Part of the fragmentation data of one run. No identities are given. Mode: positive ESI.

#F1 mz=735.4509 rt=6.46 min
{"mz_values": [735.4476, 689.4521, 87.0442, 464.8184, 731.4747, 732.4954, 663.0378, 472.2898, 626.6304, 632.4031, 368.0487, 303.6828, 690.4735, 716.5102], "intensity_values": [100, 24, 8, 8, 8, 8, 7, 7, 6, 6, 6, 6, 6, 6]}

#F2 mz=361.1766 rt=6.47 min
{"mz_values": [361.1779, 122.9817, 133.0310, 269.2348, 341.0852, 308.9075, 359.2160, 341.2517, 265.2504, 318.1376, 316.2751, 337.8602, 318.1674], "intensity_values": [100, 6, 6, 5, 5, 4, 4, 4, 4, 4, 3, 3, 3]}

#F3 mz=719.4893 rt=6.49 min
{"mz_values": [719.4882, 170.1696, 678.4593, 163.0745, 295.0410, 315.1851, 321.1931, 343.1160, 709.9670, 717.0736, 716.9680, 717.5793, 205.1352, 692.0508], "intensity_values": [100, 8, 8, 6, 6, 5, 5, 5, 5, 5, 5, 5, 4, 4]}

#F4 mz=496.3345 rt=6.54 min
{"mz_values": [496.3335, 186.1237, 133.1029, 451.2277, 468.0693, 494.3286, 173.0746, 493.3014, 156.0744, 426.2534, 230.9157, 239.1541, 98.9855, 246.0236], "intensity_values": [100, 13, 12, 12, 11, 9, 9, 8, 8, 7, 7, 7, 7, 6]}

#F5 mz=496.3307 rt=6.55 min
{"mz_values": [496.3341, 494.5630, 435.2782, 117.0984, 234.1780, 175.0975, 164.9221, 285.1316, 250.9694, 81.0292, 233.1800, 383.8245, 434.9761, 399.2535], "intensity_values": [100, 11, 10, 10, 9, 9, 7, 7, 6, 6, 6, 6, 6, 6]}

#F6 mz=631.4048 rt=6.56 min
{"mz_values": [631.4070, 585.3967, 587.3997, 586.3997, 149.0210, 80.9474, 369.2174, 420.4873, 168.1434, 297.0917, 158.1254, 244.8332, 273.2069, 607.9865], "intensity_values": [100, 17, 10, 7, 7, 5, 5, 5, 5, 5, 5, 5, 4, 4]}

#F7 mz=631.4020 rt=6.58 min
{"mz_values": [631.4026, 202.0118, 586.3985, 611.4451, 242.2877, 475.1255, 543.3606, 527.3128, 585.4022, 514.3621, 164.9282, 400.9948, 522.6912, 470.3105], "intensity_values": [100, 11, 11, 11, 9, 9, 9, 8, 8, 8, 8, 8, 8, 7]}

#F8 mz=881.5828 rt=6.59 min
{"mz_values": [881.5908, 835.5861, 753.3924, 341.8347, 348.9902, 169.1215, 227.1262, 568.4109, 581.8295, 836.8550, 596.0037, 740.2645, 779.2634, 877.6262], "intensity_values": [100, 14, 11, 9, 9, 8, 8, 8, 7, 7, 6, 6, 6, 6]}

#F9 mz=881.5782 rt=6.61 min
{"mz_values": [881.5768, 522.9003, 802.7170, 879.6342, 409.2135, 664.3696, 503.7979, 784.9652, 364.8499, 878.6472, 405.2850, 429.2704, 648.2137, 862.5145], "intensity_values": [100, 15, 13, 12, 12, 10, 9, 9, 9, 9, 8, 8, 8, 8]}

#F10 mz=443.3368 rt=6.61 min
{"mz_values": [199.1731, 225.2305, 298.9142, 424.9773, 441.3698, 147.1146], "intensity_values": [100, 77, 77, 67, 57, 53]}

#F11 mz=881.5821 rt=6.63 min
{"mz_values": [881.5814, 830.7813, 331.0872, 147.0829, 779.5830, 879.2629, 145.0983, 877.6517, 522.8160, 720.4971, 441.3062, 552.2507, 742.9311, 879.5936], "intensity_values": [100, 11, 11, 10, 10, 9, 8, 8, 7, 7, 6, 6, 6, 6]}

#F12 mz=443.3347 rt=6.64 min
{"mz_values": [443.3329, 402.7570, 202.9624, 399.2419, 425.0350, 437.8634, 318.9749, 316.8030, 440.8387], "intensity_values": [100, 6, 4, 4, 4, 4, 4, 3, 3]}

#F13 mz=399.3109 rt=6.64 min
{"mz_values": [399.3083, 336.9901, 366.0027, 159.1171, 191.0892, 230.1105, 234.1876, 184.0862, 321.2020, 133.9693, 299.1634, 199.0689, 232.0204, 356.9977], "intensity_values": [100, 6, 5, 4, 4, 4, 4, 4, 4, 3, 3, 3, 3, 3]}

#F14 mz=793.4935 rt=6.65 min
{"mz_values": [793.5008, 747.4781, 689.4457, 748.6028, 790.5999, 789.5280, 435.9827, 177.1130, 207.1001, 790.5514, 87.0466, 171.0010, 751.9875, 607.2899], "intensity_values": [100, 23, 15, 13, 12, 11, 10, 9, 9, 9, 9, 9, 8, 8]}

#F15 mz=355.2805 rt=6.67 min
{"mz_values": [355.2823, 331.3065, 332.3081, 313.2990, 95.0198, 333.3062, 296.2967, 101.0016, 183.9869, 201.9996, 148.0936, 79.0225, 353.3091, 126.1369], "intensity_values": [100, 39, 11, 9, 8, 8, 7, 6, 5, 5, 5, 5, 5, 5]}

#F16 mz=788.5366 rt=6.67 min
{"mz_values": [788.5419, 87.0425, 747.4896, 184.0746, 435.2987, 519.2563, 183.2110, 671.3757, 261.1671, 705.4500, 88.0476, 142.9474, 291.1926, 124.0493], "intensity_values": [100, 63, 56, 44, 44, 37, 32, 32, 30, 30, 26, 26, 26, 25]}

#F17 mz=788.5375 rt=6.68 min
{"mz_values": [788.5426, 747.4771, 184.0744, 87.0454, 115.0777, 241.0217, 340.9775, 203.1227, 241.0936, 337.2148, 656.3987, 402.2101, 447.2918, 325.0701], "intensity_values": [100, 45, 31, 24, 22, 20, 20, 19, 18, 16, 16, 15, 15, 14]}

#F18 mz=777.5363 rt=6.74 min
{"mz_values": [777.5342, 774.5863, 758.4299, 226.1446, 162.0788, 738.9821, 677.5471, 682.9805, 735.4949, 773.5095], "intensity_values": [100, 8, 6, 6, 5, 5, 4, 4, 4, 4]}

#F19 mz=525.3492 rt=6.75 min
{"mz_values": [525.3536, 509.4052, 215.1259, 117.0884, 283.1795, 338.2379, 523.3268, 265.1618, 198.2292, 495.8226, 315.2890, 263.1812, 251.0829, 293.0456], "intensity_values": [100, 24, 11, 9, 9, 9, 9, 8, 8, 8, 7, 7, 7, 7]}

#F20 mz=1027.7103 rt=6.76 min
{"mz_values": [1027.7174, 1005.9873, 734.8861, 360.9207, 335.1580, 365.0237, 464.7859, 173.1522, 472.9953, 936.8777, 415.1670, 1025.7700, 1014.9910], "intensity_values": [100, 9, 8, 8, 7, 6, 6, 6, 6, 6, 5, 5, 5]}

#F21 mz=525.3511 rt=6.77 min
{"mz_values": [525.3514, 117.0888, 509.4104, 186.1216, 177.1067, 327.2058, 133.0867, 244.1763, 175.1295, 89.0591, 291.2233, 403.3537, 224.9762, 82.9455], "intensity_values": [100, 17, 14, 12, 11, 11, 9, 9, 8, 7, 7, 7, 7, 6]}

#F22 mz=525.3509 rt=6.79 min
{"mz_values": [525.3516, 133.0853, 509.4048, 221.1364, 89.0580, 523.3341, 327.2081, 253.2774, 85.0996, 177.1123, 251.1922, 107.0695, 117.0850, 246.9152], "intensity_values": [100, 22, 17, 15, 14, 10, 9, 9, 8, 8, 8, 8, 8, 7]}

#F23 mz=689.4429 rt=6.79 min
{"mz_values": [689.4491, 643.4331, 644.4553, 133.0854, 687.5162, 263.1705, 647.4047, 216.0638, 182.1318, 426.8271, 629.9743, 661.4434, 533.3496, 686.1059], "intensity_values": [100, 13, 11, 11, 9, 8, 8, 8, 7, 7, 7, 7, 7, 7]}

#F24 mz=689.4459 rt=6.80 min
{"mz_values": [689.4456, 643.4397, 181.9528, 385.2772, 494.4780, 543.3391, 628.8701, 654.0673, 471.2959, 610.2281, 237.0154, 311.1794, 346.2150, 244.8694], "intensity_values": [100, 16, 10, 9, 9, 9, 9, 9, 8, 8, 8, 8, 7, 6]}

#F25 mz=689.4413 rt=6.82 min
{"mz_values": [689.4490, 644.4349, 158.1239, 430.3053, 686.3153, 152.0862, 255.2302, 571.2340, 434.3307, 563.6448], "intensity_values": [100, 15, 12, 11, 8, 8, 8, 7, 6, 5]}

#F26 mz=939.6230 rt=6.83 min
{"mz_values": [939.6329, 937.2211, 467.2836, 894.6476, 224.8927, 552.7469, 311.2436, 313.1350, 574.2645, 936.6964, 263.0969, 853.2136, 907.8867, 937.6748], "intensity_values": [100, 10, 10, 9, 9, 9, 8, 8, 8, 8, 7, 7, 7, 7]}

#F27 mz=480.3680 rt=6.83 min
{"mz_values": [480.3704, 283.1789, 292.2254, 417.4366, 465.3770, 89.0612, 189.0146, 310.2233, 477.3268, 135.1039, 206.0282, 470.3168, 303.0841, 265.1642], "intensity_values": [100, 24, 13, 12, 12, 10, 8, 8, 7, 7, 7, 7, 7, 7]}

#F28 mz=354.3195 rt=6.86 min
{"mz_values": [331.3021, 313.2862, 354.3182, 118.0752, 160.0360, 313.8546, 332.3022, 117.0719, 349.3112, 310.3109], "intensity_values": [100, 49, 43, 41, 40, 39, 35, 33, 29, 28]}

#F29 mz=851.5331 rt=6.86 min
{"mz_values": [851.5339, 265.1864, 847.6095, 670.6707, 748.4910, 226.9935, 805.5096, 589.3438, 806.5360, 313.2737, 443.2071, 792.1008, 431.2463, 488.2579], "intensity_values": [100, 19, 14, 13, 12, 8, 8, 8, 8, 6, 6, 6, 6, 6]}

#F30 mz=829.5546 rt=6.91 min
{"mz_values": [87.0441, 261.1637, 203.1315, 825.5499, 88.0491, 827.2818, 568.8954, 145.0838, 262.1678, 328.9044, 685.0251, 685.9897, 86.9751, 117.0892], "intensity_values": [100, 17, 13, 12, 9, 8, 8, 8, 7, 7, 7, 7, 6, 6]}

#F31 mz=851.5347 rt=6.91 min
{"mz_values": [851.5348, 805.5396, 847.5981, 612.8885, 808.9604, 849.5420, 492.4811, 848.5850, 377.2195, 140.9624, 753.6107, 275.8607, 689.4505, 774.7188], "intensity_values": [100, 13, 8, 5, 4, 4, 4, 4, 4, 4, 4, 3, 3, 3]}

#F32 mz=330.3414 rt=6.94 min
{"mz_values": [330.3391, 328.2710, 121.0154, 218.8965, 88.0749, 285.2503, 207.1252, 261.8319, 309.8999, 328.1790, 77.0039], "intensity_values": [100, 14, 11, 10, 9, 9, 8, 7, 7, 7, 7]}

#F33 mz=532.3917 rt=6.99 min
{"mz_values": [117.0900, 175.1335, 204.1552, 281.7109, 233.1766, 146.1066, 146.0913, 108.0873, 233.0786, 99.0795, 349.2622, 313.0017, 135.0991, 89.0465], "intensity_values": [100, 85, 14, 11, 11, 11, 10, 9, 8, 8, 7, 7, 6, 6]}

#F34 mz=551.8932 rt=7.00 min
{"mz_values": [215.1470, 519.2953, 220.8505, 117.0939, 519.7921, 177.9056, 198.1212, 511.2282, 487.9746, 537.4153, 446.2538, 488.3396, 175.1357, 327.8041], "intensity_values": [100, 73, 71, 64, 62, 55, 53, 51, 47, 47, 45, 42, 40, 40]}

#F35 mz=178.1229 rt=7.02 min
{"mz_values": [178.1247, 119.0496, 91.0488, 159.0822, 159.1195], "intensity_values": [100, 13, 6, 6, 5]}

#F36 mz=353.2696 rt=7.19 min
{"mz_values": [331.3026, 353.2701, 313.2929, 117.0784, 332.3098, 331.2622, 77.0064, 244.0766, 115.0231, 263.1277, 99.0814, 230.1204, 153.1088, 296.2882], "intensity_values": [100, 55, 32, 20, 20, 12, 11, 11, 10, 9, 9, 8, 7, 7]}

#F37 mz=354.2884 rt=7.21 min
{"mz_values": [331.3054, 310.3042, 117.0741, 83.0856, 338.3412, 77.0066, 153.1665, 314.2889, 145.1048, 313.2895, 165.0904, 275.2821, 332.3028, 352.3345], "intensity_values": [100, 24, 19, 18, 14, 11, 11, 11, 10, 10, 10, 10, 10, 10]}

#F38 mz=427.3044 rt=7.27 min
{"mz_values": [427.3030, 218.9083, 409.1703, 337.3306, 196.8646, 163.1476, 248.2398, 221.0446, 401.1915, 325.3325, 364.7847, 366.0316, 425.4899], "intensity_values": [100, 7, 7, 6, 6, 6, 5, 5, 5, 4, 4, 4, 3]}

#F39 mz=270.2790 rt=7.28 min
{"mz_values": [270.2821, 169.0907, 83.0491, 166.1579], "intensity_values": [100, 8, 7, 5]}

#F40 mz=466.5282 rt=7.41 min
{"mz_values": [251.1429, 195.1210, 359.2128, 313.0319, 452.3471, 122.1033, 166.1635, 222.9379, 464.5234, 177.9981, 464.3455, 288.1806, 392.3054, 89.0601], "intensity_values": [100, 94, 88, 81, 81, 78, 78, 75, 75, 69, 69, 66, 66, 53]}

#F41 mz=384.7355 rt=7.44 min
{"mz_values": [382.9289, 144.0202, 176.0690, 197.0039, 242.8490, 380.8068, 366.3474], "intensity_values": [100, 94, 76, 65, 59, 59, 56]}

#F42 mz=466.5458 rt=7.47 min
{"mz_values": [407.2497, 162.9045, 464.5249, 164.9469, 242.1541, 299.0593, 205.1059, 225.0639, 240.1557, 191.9987], "intensity_values": [100, 78, 56, 51, 49, 47, 42, 42, 40, 38]}

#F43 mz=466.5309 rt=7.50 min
{"mz_values": [466.5341, 133.0973, 135.1005, 175.1043, 239.1472, 426.7341, 448.3892, 307.1311, 464.2892, 349.0648, 271.3106, 179.1017, 225.0416], "intensity_values": [100, 12, 11, 7, 6, 5, 5, 5, 5, 5, 4, 4, 4]}

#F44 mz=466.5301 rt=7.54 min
{"mz_values": [466.5353, 269.8625, 337.1467, 95.0832, 99.1175, 299.0640, 464.7660, 117.0900, 245.1407, 271.3183, 178.1167, 190.8992, 210.0084, 222.9065], "intensity_values": [100, 5, 4, 4, 4, 3, 3, 3, 3, 3, 3, 3, 3, 3]}

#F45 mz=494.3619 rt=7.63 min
{"mz_values": [117.0910, 100.0899, 132.1029, 165.0644, 345.0065, 99.0799, 163.1440, 354.9552, 492.5547, 118.0958, 225.1982, 464.2991, 175.1349, 297.2237], "intensity_values": [100, 85, 56, 54, 50, 44, 42, 40, 40, 38, 38, 38, 37, 31]}

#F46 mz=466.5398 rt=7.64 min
{"mz_values": [466.5372, 365.7009, 267.1366], "intensity_values": [100, 4, 3]}

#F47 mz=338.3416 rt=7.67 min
{"mz_values": [338.3443, 321.3121, 242.1091, 85.0654, 157.1461, 254.2469, 113.1333, 83.0859, 97.1025, 125.1338, 95.0604, 193.1592, 142.9523, 243.0985], "intensity_values": [100, 15, 9, 9, 9, 8, 8, 7, 7, 7, 6, 6, 6, 6]}

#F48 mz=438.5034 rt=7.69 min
{"mz_values": [438.5034, 87.0452, 419.0276, 237.9976, 95.0873, 98.9850, 267.2460, 289.0909, 330.7813, 362.2338], "intensity_values": [100, 9, 7, 7, 6, 6, 6, 6, 5, 5]}

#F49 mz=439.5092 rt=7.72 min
{"mz_values": [439.5104, 243.1030, 305.1818, 299.2055, 377.3483, 208.9466, 270.3179], "intensity_values": [100, 17, 17, 14, 13, 11, 10]}

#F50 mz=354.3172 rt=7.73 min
{"mz_values": [331.3056, 332.3031, 295.2790, 131.0913, 117.0722, 326.8186, 330.2944, 75.0258, 314.3106, 115.0527, 313.1169, 331.2141, 95.0174, 293.2849], "intensity_values": [100, 27, 13, 13, 12, 11, 11, 11, 10, 9, 9, 9, 8, 8]}

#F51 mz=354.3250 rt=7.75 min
{"mz_values": [331.3041, 349.3105, 332.3140, 117.0737, 131.0878, 331.9290, 324.3291, 160.1154, 308.3043, 129.0732, 139.0887, 313.2124, 245.2257, 251.2732], "intensity_values": [100, 22, 21, 17, 16, 12, 12, 12, 12, 10, 10, 10, 9, 9]}

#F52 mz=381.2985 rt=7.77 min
{"mz_values": [381.2995, 338.3404, 186.9830, 268.2636, 321.3274, 112.0752, 340.8161, 365.3291, 219.2141, 363.2680, 86.0955, 313.2906, 125.0935, 115.0728], "intensity_values": [100, 43, 11, 10, 9, 8, 7, 7, 7, 7, 6, 6, 6, 5]}

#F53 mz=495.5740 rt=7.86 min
{"mz_values": [495.5687, 493.5374, 484.7265, 137.0677, 493.2446, 98.9849, 162.9016, 283.1726, 415.2312, 467.8009, 323.1328, 439.3177, 493.3932, 493.4204], "intensity_values": [100, 29, 19, 18, 17, 16, 16, 14, 14, 13, 13, 12, 11, 11]}

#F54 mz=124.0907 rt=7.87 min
{"mz_values": [124.0863, 123.0914, 123.0528], "intensity_values": [100, 7, 6]}

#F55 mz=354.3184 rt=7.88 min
{"mz_values": [354.3205, 331.3057, 332.2957, 117.0727, 95.0149, 349.3159, 313.2931, 97.0492, 85.0465, 118.0723, 131.0884, 352.3242, 97.1052, 129.0748], "intensity_values": [100, 90, 35, 28, 24, 21, 17, 13, 11, 11, 11, 10, 9, 9]}

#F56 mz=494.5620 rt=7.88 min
{"mz_values": [494.5643, 284.8157, 98.9817, 242.2909, 162.9052, 405.7277, 180.9733, 492.5565, 377.3514], "intensity_values": [100, 9, 9, 7, 6, 6, 6, 5, 5]}

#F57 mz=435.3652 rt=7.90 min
{"mz_values": [98.9832, 433.3114, 389.3466, 215.0004, 319.2152, 267.1617, 116.9960, 197.0176, 210.9884, 116.9726, 164.9821, 200.9864], "intensity_values": [100, 21, 10, 8, 7, 6, 6, 6, 6, 5, 4, 4]}

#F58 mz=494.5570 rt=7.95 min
{"mz_values": [494.5630, 165.0369, 369.7003, 90.0639, 375.2519, 468.8441, 344.7717, 224.9493, 170.0577, 98.9812, 492.3227, 492.4702, 261.1050, 435.3665], "intensity_values": [100, 8, 7, 7, 6, 6, 5, 5, 5, 4, 4, 4, 4, 3]}

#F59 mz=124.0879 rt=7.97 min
{"mz_values": [124.0873, 124.0638, 123.1130, 123.0780, 123.9640], "intensity_values": [100, 7, 7, 6, 5]}

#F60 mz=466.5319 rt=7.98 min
{"mz_values": [466.5356, 464.5673, 391.3558, 368.0353, 227.2091, 239.1443, 267.1460, 271.3094, 181.1260, 417.3248, 301.0391, 367.7103], "intensity_values": [100, 4, 3, 3, 3, 3, 3, 3, 2, 2, 2, 2]}

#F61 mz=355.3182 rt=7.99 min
{"mz_values": [331.3056, 313.2928, 332.3024, 131.0895, 349.3201, 117.0738, 333.3160, 118.0701, 149.0988, 139.0749, 353.2619, 148.0903, 195.1501, 147.0940], "intensity_values": [100, 33, 32, 19, 17, 13, 11, 10, 10, 10, 10, 9, 9, 8]}

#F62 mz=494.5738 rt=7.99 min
{"mz_values": [424.2954, 153.1623, 230.2203, 454.7937, 492.3184, 467.3766, 251.0462, 98.9865, 156.9776, 179.1230, 239.2228, 461.7515, 476.4052, 239.1518], "intensity_values": [100, 89, 81, 78, 78, 67, 61, 58, 58, 58, 58, 58, 56, 53]}

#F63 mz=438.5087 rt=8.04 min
{"mz_values": [98.9841, 157.1304, 116.9960, 253.2539, 393.2937, 237.0977, 377.1138, 149.1412, 182.1462, 328.8107, 341.2516, 148.1245, 214.2468, 325.1785], "intensity_values": [100, 31, 29, 25, 20, 19, 19, 19, 18, 16, 14, 14, 14, 13]}

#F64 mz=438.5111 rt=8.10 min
{"mz_values": [438.5046, 98.9824, 353.8352, 182.1544, 157.1192, 177.1631, 156.0952, 436.1808, 148.1136], "intensity_values": [100, 21, 8, 7, 6, 5, 5, 5, 4]}

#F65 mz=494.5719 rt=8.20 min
{"mz_values": [494.5669, 413.2930, 224.1337, 416.2686, 442.0609, 492.5439, 302.8032, 459.8281, 472.2473, 212.0528, 473.3694, 469.8295], "intensity_values": [100, 5, 5, 5, 5, 5, 4, 4, 4, 4, 4, 3]}

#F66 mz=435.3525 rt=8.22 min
{"mz_values": [98.9841, 116.9930, 99.0846, 433.2050, 351.1780, 214.9984, 218.0020, 157.1251, 206.1237, 283.2701, 100.9864, 277.1055, 433.2991, 433.3405], "intensity_values": [100, 20, 13, 13, 11, 10, 10, 9, 9, 9, 9, 8, 8, 7]}

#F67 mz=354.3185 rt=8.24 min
{"mz_values": [331.3039, 354.3214, 349.3092, 313.2926, 332.3055, 97.0993, 352.3584, 101.0450, 350.3118, 312.3321, 117.0749, 338.3630, 77.0057, 79.0187], "intensity_values": [100, 31, 15, 14, 14, 8, 7, 6, 6, 5, 5, 5, 5, 4]}

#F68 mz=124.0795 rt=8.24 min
{"mz_values": [83.0604], "intensity_values": [100]}

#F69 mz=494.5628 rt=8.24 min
{"mz_values": [494.5667, 492.5471, 98.9831, 254.2856, 363.1740, 475.3095, 183.2123, 258.0437, 306.7763, 421.2309, 372.7106, 492.4820, 270.3173, 379.8427], "intensity_values": [100, 10, 5, 5, 4, 4, 4, 3, 3, 3, 3, 3, 2, 2]}

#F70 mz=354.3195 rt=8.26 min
{"mz_values": [331.2991, 313.2938, 332.3119, 354.3218, 95.0176, 93.0387, 149.0976, 89.0417, 83.0843, 75.0234, 107.0469, 147.0805, 97.0462, 314.2960], "intensity_values": [100, 26, 26, 19, 15, 12, 11, 10, 10, 9, 9, 9, 9, 9]}

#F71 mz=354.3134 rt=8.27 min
{"mz_values": [331.3019, 313.2915, 332.3044, 117.0729, 95.0155, 349.3141, 75.0278, 97.0422, 81.0670, 131.1464, 86.0524, 83.0823, 266.1891, 307.9095], "intensity_values": [100, 36, 23, 22, 20, 16, 14, 9, 8, 8, 8, 7, 6, 6]}

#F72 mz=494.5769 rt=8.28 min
{"mz_values": [283.1768, 492.5481, 236.1537, 363.3095, 147.1187, 183.2092, 285.8017, 99.0798, 269.0400, 273.1671, 362.9193, 435.3609, 131.0110, 226.2131], "intensity_values": [100, 63, 55, 53, 45, 42, 42, 37, 37, 35, 35, 31, 27, 27]}

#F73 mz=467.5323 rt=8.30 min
{"mz_values": [239.1451, 267.1475, 110.0344, 295.9297, 345.2387, 465.2258, 151.0347, 286.0073, 461.6825, 242.2759, 85.0996, 319.2696, 447.3797, 422.9022], "intensity_values": [100, 97, 81, 81, 76, 76, 73, 68, 68, 65, 59, 59, 51, 49]}

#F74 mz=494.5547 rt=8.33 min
{"mz_values": [491.5400, 113.1283, 379.7055, 175.1335, 284.3517, 437.3275, 392.2268, 243.2926, 492.5620, 489.7320, 492.3833, 233.1699, 239.1481, 435.3760], "intensity_values": [100, 76, 45, 43, 38, 38, 34, 30, 28, 26, 26, 24, 24, 24]}

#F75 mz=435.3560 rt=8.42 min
{"mz_values": [98.9839, 116.9944, 433.2894, 213.0046, 267.1776, 217.0237, 247.0117, 85.0996, 196.9785, 229.0094, 381.1619, 283.0302], "intensity_values": [100, 23, 12, 10, 10, 7, 7, 6, 5, 5, 4, 3]}

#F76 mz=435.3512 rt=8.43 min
{"mz_values": [98.9842, 433.3149, 116.9940, 433.2888, 197.0110, 231.0222, 195.0435, 247.0097, 214.9947, 344.2026, 98.9602, 239.0695, 199.9766, 263.1370], "intensity_values": [100, 19, 13, 13, 11, 9, 8, 7, 7, 6, 6, 6, 6, 6]}

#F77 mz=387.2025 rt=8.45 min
{"mz_values": [387.2047, 385.2484, 342.2000, 385.2870, 339.3426, 275.2627, 341.1953, 297.2291, 167.0511, 371.2376, 206.1090, 313.2531, 385.3556, 225.0453], "intensity_values": [100, 28, 15, 11, 10, 10, 9, 9, 8, 8, 7, 7, 7, 7]}

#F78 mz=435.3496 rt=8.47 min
{"mz_values": [98.9838, 433.2968, 197.0109, 230.0066, 229.0043, 235.8772, 116.9939, 419.2534, 267.0498, 194.9973, 353.1833, 98.9418, 157.1282, 198.0003], "intensity_values": [100, 19, 11, 10, 9, 8, 8, 7, 7, 7, 7, 7, 7, 6]}

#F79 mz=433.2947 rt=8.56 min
{"mz_values": [98.9837, 187.0990, 213.0106, 283.2573, 247.0122, 116.9877, 197.0105, 315.2107, 343.0607, 223.1310, 281.1374, 75.0428, 267.1685, 281.1075], "intensity_values": [100, 11, 10, 10, 9, 9, 9, 9, 8, 8, 8, 8, 7, 7]}

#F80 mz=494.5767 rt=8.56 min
{"mz_values": [492.5498, 451.3340, 184.0697, 167.0677, 491.8086, 109.1017, 283.1717, 355.2448, 242.2882, 433.0565, 435.1122, 414.3253, 117.0882], "intensity_values": [100, 58, 46, 42, 42, 39, 37, 37, 33, 30, 28, 25, 24]}

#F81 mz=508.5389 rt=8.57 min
{"mz_values": [508.5443, 256.2586, 99.1156, 117.0970, 227.9349, 157.1078, 243.2079, 144.1399, 411.0649, 207.1148, 271.2801, 505.3492, 95.0853, 494.2805], "intensity_values": [100, 11, 8, 8, 8, 7, 7, 7, 7, 7, 7, 7, 6, 6]}

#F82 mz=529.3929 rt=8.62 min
{"mz_values": [117.0911, 175.1326, 233.1751, 115.0766, 87.0410, 99.0793, 349.2623, 117.0670, 137.1348, 146.1090, 233.1422, 412.2619, 175.1126, 244.8453], "intensity_values": [100, 51, 31, 26, 19, 19, 16, 15, 12, 11, 11, 11, 10, 9]}

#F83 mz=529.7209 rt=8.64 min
{"mz_values": [117.0921, 175.1310, 233.1802, 118.0918, 87.0430, 115.0731, 108.0858, 245.1689, 151.1106, 526.5940, 473.3237, 157.1283, 251.1855, 328.9614], "intensity_values": [100, 67, 44, 19, 18, 17, 11, 10, 9, 9, 9, 8, 8, 8]}

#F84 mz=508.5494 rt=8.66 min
{"mz_values": [508.5503, 268.2183, 270.2916, 142.0741, 233.1731, 285.3077, 254.2371, 256.2632, 280.8440, 83.0864, 198.2198, 254.2818, 459.2959, 423.8406], "intensity_values": [100, 4, 4, 4, 4, 4, 4, 4, 4, 4, 4, 3, 3, 3]}

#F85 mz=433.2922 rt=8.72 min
{"mz_values": [98.9842, 213.0065, 214.9836, 282.1158, 241.1545, 229.2305, 178.9980, 339.1666, 285.1804, 367.1735, 373.2201, 431.3541, 197.0620, 198.9902], "intensity_values": [100, 23, 12, 9, 7, 7, 7, 7, 6, 6, 6, 6, 6, 6]}

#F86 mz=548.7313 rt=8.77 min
{"mz_values": [117.0898, 175.1339, 137.1061, 176.1352, 108.0879, 120.0805, 283.2816, 218.1517, 115.0772, 146.1156, 383.7451, 75.0451, 214.8855, 83.0825], "intensity_values": [100, 74, 19, 18, 14, 13, 12, 11, 11, 11, 10, 10, 10, 9]}

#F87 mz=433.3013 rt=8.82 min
{"mz_values": [98.9843, 433.2999, 197.0165, 229.0001, 213.0054, 116.9927, 231.0220, 267.0852, 164.9855, 183.0000, 180.9817, 247.0096, 214.9829, 210.9946], "intensity_values": [100, 41, 23, 15, 12, 12, 12, 11, 9, 8, 6, 6, 6, 5]}

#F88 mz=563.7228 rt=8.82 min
{"mz_values": [561.3250, 282.2836, 310.3134, 117.0927, 560.3969, 186.1222, 309.3257, 233.1742, 311.3047, 327.3349, 108.0887, 247.1226, 99.0815, 273.1883], "intensity_values": [100, 50, 49, 27, 21, 19, 18, 18, 18, 16, 15, 14, 13, 13]}

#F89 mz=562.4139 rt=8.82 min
{"mz_values": [559.3774, 117.0922, 282.2812, 215.1446, 244.1671, 283.2835, 310.3132, 560.4006, 186.1208, 248.1739, 554.3658, 175.1293, 247.8198, 309.3274], "intensity_values": [100, 66, 57, 44, 41, 40, 39, 36, 30, 27, 22, 21, 20, 20]}

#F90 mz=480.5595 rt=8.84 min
{"mz_values": [87.0448, 297.2395, 203.1383, 227.2010, 279.8971, 478.4588, 193.1217, 385.1936, 164.9062, 157.1003, 477.3000, 422.2371, 261.1733, 365.1766], "intensity_values": [100, 59, 57, 51, 51, 51, 49, 49, 46, 43, 43, 38, 36, 36]}

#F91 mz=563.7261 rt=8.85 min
{"mz_values": [561.3297, 310.3103, 282.2791, 273.1837, 117.0901, 84.0458, 175.1329, 87.0410, 302.2095, 233.1673, 554.3752, 560.3817, 157.1085, 327.3329], "intensity_values": [100, 70, 45, 35, 30, 28, 26, 24, 23, 22, 21, 20, 20, 20]}

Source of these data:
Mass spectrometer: maXis
Study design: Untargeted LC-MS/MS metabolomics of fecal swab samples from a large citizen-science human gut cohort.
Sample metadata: run type: blank
Dataset: AmericanGut3K dataset
MassIVE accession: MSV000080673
